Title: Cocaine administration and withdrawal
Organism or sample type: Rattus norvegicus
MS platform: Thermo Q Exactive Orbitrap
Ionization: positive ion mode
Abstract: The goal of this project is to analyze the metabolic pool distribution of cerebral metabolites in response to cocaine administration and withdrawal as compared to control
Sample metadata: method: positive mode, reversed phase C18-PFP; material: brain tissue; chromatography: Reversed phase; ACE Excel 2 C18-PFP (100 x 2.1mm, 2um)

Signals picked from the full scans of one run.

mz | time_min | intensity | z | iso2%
228.1 | 1.64 | 2.9e4 | - | -
164.1 | 1.64 | 2.8e4 | - | -
162.1 | 1.64 | 1.0e5 | - | -
168.1 | 1.64 | 8.3e4 | - | -
214.2 | 1.64 | 3.1e4 | - | -
298.1 | 1.66 | 5.1e4 | - | -
182.1 | 1.66 | 3.0e4 | - | -
412.0 | 1.67 | 9.6e4 | - | -
218.1 | 1.67 | 3.8e4 | - | -
481.9 | 1.67 | 2.9e4 | 1 | -
293.1 | 1.68 | 3.0e4 | - | -
348.2 | 1.68 | 3.9e4 | - | -
460.1 | 1.68 | 2.9e4 | 1 | -
423.2 | 1.68 | 2.9e4 | - | -
217.1 | 1.69 | 8.2e4 | - | -
259.0 | 1.69 | 7.3e4 | 1 | 20
533.0 | 1.69 | 2.9e4 | - | -
100.2 | 1.70 | 7.7e4 | - | -
414.1 | 1.70 | 3.7e4 | - | -
366.1 | 1.71 | 9.6e4 | 1 | 16
413.2 | 1.71 | 5.5e4 | - | -
150.2 | 1.71 | 4.1e4 | - | -
192.2 | 1.71 | 3.4e4 | - | -
352.8 | 1.71 | 3.0e4 | - | -
505.6 | 1.72 | 8.9e4 | 1 | -
485.4 | 1.72 | 4.8e4 | 1 | -
416.1 | 1.72 | 4.4e4 | - | -
269.1 | 1.72 | 3.8e4 | - | -
82.9 | 1.72 | 2.7e4 | - | -
551.1 | 1.73 | 3.4e4 | 1 | -
411.2 | 1.73 | 2.9e4 | - | -
95.3 | 1.73 | 4.8e4 | - | -
525.4 | 1.73 | 4.6e4 | 1 | 28
364.1 | 1.73 | 4.1e4 | - | -
346.1 | 1.74 | 7.8e4 | 1 | -
223.1 | 1.74 | 3.8e4 | - | -
520.0 | 1.74 | 2.9e4 | - | -
292.3 | 1.74 | 2.9e4 | 1 | -
249.1 | 1.75 | 1.1e5 | - | -
301.0 | 1.75 | 8.5e4 | 1 | -
216.1 | 1.75 | 8.1e4 | - | -
305.7 | 1.76 | 6.7e4 | - | -
143.2 | 1.76 | 2.7e4 | - | -
195.1 | 1.76 | 1.0e5 | - | -
186.1 | 1.76 | 7.6e4 | - | -
250.2 | 1.76 | 7.6e4 | - | -
201.0 | 1.76 | 7.5e4 | - | -
220.1 | 1.76 | 6.0e4 | - | -
204.1 | 1.76 | 3.6e4 | - | -
80.3 | 1.76 | 3.0e4 | - | -
161.1 | 1.76 | 2.9e4 | - | -
221.1 | 1.76 | 2.9e4 | - | -
358.0 | 1.76 | 2.8e4 | - | -
184.1 | 1.77 | 3.9e4 | - | -
228.2 | 1.77 | 3.1e4 | - | -
95.6 | 1.79 | 9.0e4 | - | -
145.2 | 1.79 | 8.7e4 | - | -
248.1 | 1.79 | 2.9e4 | - | -
458.1 | 1.79 | 4.2e4 | 1 | -
333.2 | 1.79 | 3.2e4 | - | -
187.0 | 1.80 | 3.5e4 | - | -
185.2 | 1.81 | 5.5e4 | - | -
408.9 | 1.81 | 4.1e4 | - | -
273.0 | 1.81 | 3.8e4 | - | -
473.8 | 1.81 | 3.2e4 | - | -
505.9 | 1.81 | 3.1e4 | - | -
251.2 | 1.81 | 1.0e5 | 1 | -
384.9 | 1.81 | 8.7e4 | 1 | -
257.0 | 1.81 | 6.9e4 | 1 | -
239.1 | 1.82 | 9.3e4 | 1 | -
544.1 | 1.82 | 3.2e4 | - | -
218.1 | 1.83 | 8.4e4 | - | -
380.9 | 1.83 | 3.2e4 | - | -
531.6 | 1.83 | 2.8e4 | - | -
579.8 | 1.83 | 2.7e4 | - | -
172.3 | 1.84 | 1.1e5 | - | -
532.4 | 1.84 | 9.3e4 | - | -
234.0 | 1.84 | 8.8e4 | - | -
128.3 | 1.84 | 6.4e4 | - | -
144.2 | 1.84 | 6.4e4 | - | -
586.5 | 1.84 | 5.8e4 | 1 | -
83.0 | 1.84 | 4.2e4 | - | -
452.2 | 1.84 | 3.3e4 | - | -
288.1 | 1.84 | 3.2e4 | - | -
390.0 | 1.84 | 3.2e4 | - | -
304.9 | 1.84 | 3.0e4 | - | -
171.1 | 1.84 | 4.2e4 | - | -
338.0 | 1.85 | 9.8e4 | - | -
336.3 | 1.85 | 7.2e4 | - | -
226.0 | 1.86 | 9.0e4 | - | -
297.0 | 1.86 | 3.5e4 | - | -
686.4 | 1.86 | 3.1e4 | - | -
685.1 | 1.86 | 2.7e4 | - | -
243.2 | 1.86 | 4.3e4 | - | -
333.8 | 1.86 | 4.3e4 | - | -
279.0 | 1.86 | 4.0e4 | - | -
227.1 | 1.86 | 3.5e4 | - | -
311.1 | 1.86 | 3.2e4 | - | -
300.0 | 1.86 | 2.9e4 | - | -
264.9 | 1.87 | 4.8e4 | - | -
416.9 | 1.87 | 3.6e4 | - | -
246.2 | 1.87 | 3.6e4 | - | -
442.9 | 1.87 | 3.4e4 | 1 | -
411.8 | 1.87 | 3.1e4 | - | -
343.1 | 1.87 | 2.9e4 | - | -
441.6 | 1.88 | 1.2e5 | - | -
277.1 | 1.88 | 8.5e4 | 1 | -
100.2 | 1.88 | 5.1e4 | - | -
525.7 | 1.88 | 3.9e4 | - | -
221.2 | 1.88 | 4.4e4 | - | -
124.2 | 1.88 | 3.6e4 | - | -
203.2 | 1.89 | 7.3e4 | - | -
250.3 | 1.89 | 3.4e4 | - | -
413.2 | 1.89 | 3.2e4 | - | -
550.3 | 1.90 | 3.3e4 | - | -
405.2 | 1.90 | 2.8e4 | - | -
553.1 | 1.90 | 3.3e4 | 1 | -
524.9 | 1.90 | 2.7e4 | - | -
629.3 | 1.91 | 7.9e4 | - | -
436.1 | 1.91 | 6.7e4 | 1 | -
404.2 | 1.91 | 5.4e4 | - | -
503.8 | 1.91 | 4.2e4 | - | -
607.0 | 1.91 | 3.9e4 | - | -
364.9 | 1.91 | 3.8e4 | - | -
490.2 | 1.91 | 3.1e4 | - | -
398.1 | 1.91 | 2.7e4 | - | -
418.2 | 1.92 | 9.1e4 | 1 | 21
478.8 | 1.92 | 4.7e4 | - | -
429.4 | 1.92 | 4.7e4 | - | -
629.8 | 1.92 | 3.3e4 | - | -
398.2 | 1.92 | 3.2e4 | - | -
428.6 | 1.92 | 8.7e4 | - | -
257.1 | 1.92 | 8.0e4 | - | -
384.9 | 1.92 | 6.6e4 | - | -
257.0 | 1.93 | 1.1e5 | - | -
210.0 | 1.93 | 6.7e4 | - | -
384.7 | 1.93 | 5.7e4 | - | -
192.1 | 1.93 | 3.3e4 | - | -
462.8 | 1.93 | 2.9e4 | - | -
352.1 | 1.94 | 8.7e4 | - | -
194.2 | 1.94 | 6.3e4 | - | -
362.1 | 1.94 | 3.2e4 | - | -
223.2 | 1.94 | 7.1e4 | - | -
343.1 | 1.94 | 7.1e4 | 1 | -
536.2 | 1.94 | 6.2e4 | 1 | -
504.1 | 1.94 | 3.8e4 | 1 | -
216.2 | 1.94 | 3.6e4 | - | -
189.1 | 1.95 | 1.0e5 | - | -
226.2 | 1.95 | 4.9e4 | - | -
382.2 | 1.95 | 4.1e4 | 1 | -
212.1 | 1.96 | 1.2e5 | - | -
195.1 | 1.96 | 1.0e5 | - | -
217.1 | 1.96 | 5.4e4 | - | -
219.1 | 1.96 | 4.1e4 | - | -
298.1 | 1.96 | 2.9e4 | - | -
402.4 | 1.96 | 2.7e4 | - | -
150.1 | 1.96 | 8.5e4 | - | -
246.2 | 1.96 | 4.8e4 | - | -
263.9 | 1.96 | 4.3e4 | - | -
155.1 | 1.96 | 3.3e4 | - | -
434.4 | 1.98 | 6.4e4 | 1 | -
115.2 | 1.98 | 4.5e4 | - | -
234.1 | 1.98 | 3.0e4 | - | -
171.1 | 1.98 | 3.0e4 | - | -
260.1 | 1.98 | 3.0e4 | - | -
127.2 | 1.98 | 2.8e4 | - | -
249.2 | 1.99 | 8.4e4 | - | -
532.3 | 1.99 | 3.2e4 | 1 | 18
281.0 | 1.99 | 4.6e4 | - | -
403.8 | 1.99 | 3.7e4 | - | -
373.1 | 1.99 | 3.1e4 | - | -
492.2 | 2.00 | 6.1e4 | 1 | -
319.1 | 2.00 | 4.7e4 | - | -
239.2 | 2.00 | 2.8e4 | - | -
451.6 | 2.01 | 1.1e5 | 1 | -
602.3 | 2.01 | 8.0e4 | 1 | -
601.6 | 2.01 | 7.6e4 | 1 | 16
242.2 | 2.01 | 5.2e4 | - | -
361.4 | 2.01 | 4.0e4 | - | -
238.2 | 2.01 | 3.8e4 | - | -
630.6 | 2.02 | 1.0e5 | - | -
576.8 | 2.02 | 9.4e4 | 1 | -
382.0 | 2.02 | 6.6e4 | - | -
520.0 | 2.02 | 5.5e4 | 1 | -
184.1 | 2.02 | 4.3e4 | - | -
478.4 | 2.02 | 3.8e4 | 1 | -
740.7 | 2.03 | 9.7e4 | 1 | -
203.2 | 2.03 | 4.8e4 | - | -
379.0 | 2.03 | 3.1e4 | - | -
449.3 | 2.03 | 2.9e4 | - | -
739.9 | 2.03 | 2.8e4 | - | -
714.3 | 2.03 | 1.2e5 | - | -
731.9 | 2.03 | 6.7e4 | 1 | -
380.2 | 2.03 | 6.3e4 | 1 | -
767.9 | 2.03 | 6.1e4 | 1 | -
756.6 | 2.03 | 5.4e4 | - | -
512.2 | 2.03 | 4.8e4 | - | -
489.0 | 2.03 | 4.4e4 | - | -
447.0 | 2.03 | 4.0e4 | - | -
774.9 | 2.03 | 3.8e4 | 1 | -
